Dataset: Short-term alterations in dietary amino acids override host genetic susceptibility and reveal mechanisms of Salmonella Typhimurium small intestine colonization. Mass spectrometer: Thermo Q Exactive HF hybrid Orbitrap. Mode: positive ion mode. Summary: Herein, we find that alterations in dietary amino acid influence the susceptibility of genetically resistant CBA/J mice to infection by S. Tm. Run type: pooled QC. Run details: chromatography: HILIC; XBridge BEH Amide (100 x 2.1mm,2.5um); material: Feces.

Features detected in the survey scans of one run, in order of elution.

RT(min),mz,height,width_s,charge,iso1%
6.41,294.143,5.7e5,4,1,13
6.41,769.385,3.7e5,5,1,41
6.42,266.160,1.3e6,6,1,14
6.42,417.246,1.3e6,5,1,20
6.43,312.153,1.7e6,5,-,-
6.43,277.089,5.6e5,6,-,-
6.43,366.095,5.5e5,7,-,-
6.43,514.229,4.5e5,5,-,-
6.43,242.096,4.1e5,5,-,-
6.43,381.211,4.0e5,5,1,21
6.44,233.150,1.2e6,4,1,11
6.44,384.115,8.0e5,5,1,16
6.44,383.190,5.5e5,7,-,-
6.44,592.306,2.2e6,6,1,31
6.44,353.179,1.5e6,7,1,14
6.44,118.086,1.5e6,9,-,-
6.44,571.328,5.1e5,6,1,21
6.44,325.053,4.0e5,4,-,-
6.44,244.079,4.0e5,6,-,-
6.45,331.197,1.3e6,5,1,16
6.45,295.129,9.2e5,5,-,-
6.45,294.144,4.2e5,2,-,-
6.46,383.116,1.6e6,5,-,-
6.46,246.145,2.6e6,8,1,11
6.46,570.325,1.5e6,6,-,-
6.46,143.082,7.0e5,6,1,10
6.46,482.258,6.3e5,7,1,26
6.46,411.221,5.3e5,7,-,-
6.47,214.130,2.8e6,5,1,9
6.47,116.071,2.1e6,2,-,-
6.47,365.180,5.5e5,12,-,-
6.47,198.097,4.8e5,6,-,-
6.47,284.101,4.2e5,6,-,-
6.48,442.170,3.9e5,4,1,25
6.48,326.169,7.6e5,6,1,18
6.48,124.087,2.0e6,2,-,-
6.48,524.269,6.3e5,7,-,-
6.48,523.285,5.6e5,5,1,24
6.48,486.199,5.4e5,5,1,25
6.49,244.111,7.2e5,6,1,13
6.50,304.187,5.6e5,8,-,-
6.50,209.103,4.5e5,5,-,-
6.51,219.098,3.8e5,9,-,-
6.51,650.312,2.4e6,7,-,-
6.51,464.217,4.6e5,5,-,-
6.51,460.276,1.7e6,6,-,-
6.51,424.217,4.7e5,7,-,-
6.52,156.033,1.3e6,6,1,4
6.52,452.248,1.2e6,6,-,-
6.53,430.266,8.9e5,6,1,19
6.53,402.235,4.5e5,6,-,-
6.53,229.118,3.8e5,8,-,-
6.53,628.330,2.7e6,6,1,31
6.53,651.314,7.5e5,6,1,21
6.53,687.403,5.1e5,5,1,50
6.54,638.368,1.1e6,6,2,41
6.55,294.147,4.6e5,5,-,-
6.55,208.181,7.8e5,5,1,17
6.56,472.277,2.2e6,6,-,-
6.56,239.114,7.1e5,6,-,-
6.56,225.146,4.6e5,5,-,-
6.56,337.150,4.6e5,6,1,19
6.56,178.015,4.3e5,6,-,-
6.57,241.116,2.0e6,11,1,10
6.57,477.305,1.4e6,5,2,59
6.57,637.866,1.4e6,6,-,-
6.57,251.106,6.4e5,7,1,12
6.57,648.857,5.7e5,6,1,35
6.57,359.132,5.1e5,5,-,-
6.57,354.164,4.7e5,17,-,-
6.58,317.140,8.6e5,14,-,-
6.58,473.280,5.1e5,6,-,-
6.58,397.169,3.9e5,4,-,-
6.58,190.107,3.0e6,6,-,-
6.58,312.153,1.2e6,7,1,11
6.58,953.603,1.0e6,5,1,53
6.58,504.318,5.4e5,9,-,-
6.58,468.243,5.3e5,6,1,18
6.58,649.358,4.4e5,5,2,45
6.58,266.075,4.3e5,10,-,-
6.59,375.187,5.1e5,5,1,20
6.59,1003.556,3.9e5,3,-,-
6.59,253.118,1.4e6,10,1,17
6.59,357.213,5.2e5,8,-,-
6.60,383.116,1.8e6,4,1,17
6.60,198.097,5.7e5,4,-,-
6.60,219.027,3.9e5,5,-,-
6.61,302.171,1.4e6,7,1,15
6.61,332.181,9.6e5,12,-,-
6.61,587.340,8.6e5,5,1,31
6.61,884.438,7.8e5,5,2,85
6.61,324.154,7.7e5,7,1,16
6.61,446.261,6.7e5,6,1,24
6.61,609.322,5.5e5,6,1,30
6.61,311.180,5.1e5,10,-,-
6.61,247.129,7.7e5,4,1,11
6.61,644.434,5.0e5,6,-,-
6.61,316.186,4.9e5,7,-,-
6.61,230.139,4.8e5,8,-,-
6.61,378.167,3.8e5,7,-,-
